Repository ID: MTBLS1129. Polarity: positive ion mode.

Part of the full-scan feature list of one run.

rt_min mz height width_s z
0.33 634.877 8.0e3 1 -
0.33 702.863 7.8e3 1 -
0.33 820.777 7.7e3 1 -
0.33 836.750 7.6e3 1 -
0.33 380.898 6.6e3 1 -
0.33 188.173 6.3e3 2 -
0.34 251.029 2.8e4 2 -
0.34 219.080 2.6e4 2 -
0.34 371.031 1.1e4 1 -
0.34 231.985 9.6e3 1 -
0.34 387.004 8.4e3 1 -
0.34 239.918 3.0e4 1 -
0.34 207.970 2.2e4 1 -
0.34 212.848 5.8e3 1 -
0.35 191.038 2.5e4 1 -
0.35 201.932 2.2e4 1 -
0.35 180.900 1.8e4 2 -
0.35 196.875 1.6e4 1 -
0.35 164.927 1.3e4 2 -
0.35 169.983 3.0e4 2 -
0.35 221.017 2.3e4 1 -
0.35 156.074 2.3e4 1 -
0.35 304.159 2.1e4 1 1
0.35 110.068 1.5e4 1 -
0.35 353.050 1.4e4 1 -
0.35 185.956 1.3e4 2 -
0.35 169.056 1.1e4 1 -
0.35 333.181 1.1e4 2 -
0.35 151.045 1.1e4 1 -
0.35 238.042 1.0e4 2 -
0.35 433.217 8.4e3 1 -
0.35 162.953 8.0e3 1 -
0.35 289.941 7.0e3 1 -
0.35 468.920 6.8e3 1 -
0.35 399.143 5.7e3 1 -
0.36 432.218 1.5e4 1 -
0.36 152.029 9.4e3 2 -
0.36 192.021 7.9e3 2 -
0.36 400.048 7.5e3 2 -
0.36 137.068 7.1e3 2 -
0.36 326.012 6.4e3 2 -
0.36 458.006 5.8e3 1 -
0.36 313.025 5.4e3 2 -
0.36 304.999 5.3e3 2 -
0.36 164.004 5.3e3 2 -
0.36 436.946 5.1e3 3 -
0.36 126.019 1.7e4 1 -
0.36 84.042 1.6e4 2 -
0.36 489.115 1.4e4 2 -
0.36 257.000 9.4e3 2 -
0.36 511.096 7.5e3 2 1
0.36 102.052 7.2e3 1 -
0.36 159.073 5.9e3 1 -
0.37 366.108 1.4e4 2 -
0.37 241.026 1.3e4 2 -
0.37 97.026 8.4e3 2 -
0.37 414.969 5.8e3 5 -
0.37 485.059 5.1e3 1 -
0.37 214.088 3.3e4 2 -
0.37 114.063 2.2e4 2 -
0.37 129.063 2.0e4 2 -
0.37 647.116 9.2e3 2 1
0.37 249.152 9.0e3 1 -
0.37 284.078 5.3e3 3 -
0.38 116.067 2.5e4 2 -
0.38 132.342 2.5e4 1 -
0.38 171.148 1.6e4 2 -
0.38 641.100 1.0e4 2 1
0.38 663.088 8.1e3 2 -
0.38 487.031 7.8e3 1 -
0.38 471.060 7.0e3 2 -
0.38 138.052 6.3e3 2 -
0.38 227.220 6.0e3 2 -
0.38 154.057 5.2e3 1 -
0.38 298.050 1.2e4 2 -
0.38 332.094 6.7e3 3 -
0.39 689.214 3.3e4 2 1
0.39 560.080 2.7e4 2 1
0.39 134.114 2.0e4 3 1
0.39 465.052 1.8e4 2 -
0.39 274.185 1.6e4 2 -
0.39 851.266 1.5e4 2 1
0.39 705.185 1.3e4 2 1
0.39 582.061 9.8e3 2 -
0.39 324.058 9.4e3 2 -
0.39 461.493 8.9e3 1 -
0.39 363.185 8.7e3 2 -
0.39 272.065 7.3e3 3 -
0.39 382.203 6.1e3 2 -
0.39 304.157 5.6e3 3 -
0.39 542.366 5.2e3 1 -
0.40 338.179 3.0e4 2 -
0.40 125.068 2.9e4 2 -
0.40 483.253 2.5e4 1 -
0.40 319.138 2.3e4 1 1
0.40 188.125 2.0e4 1 -
0.40 484.115 1.9e4 1 1
0.40 112.048 1.8e4 2 -
0.40 136.059 1.6e4 1 -
0.40 346.039 1.5e4 2 -
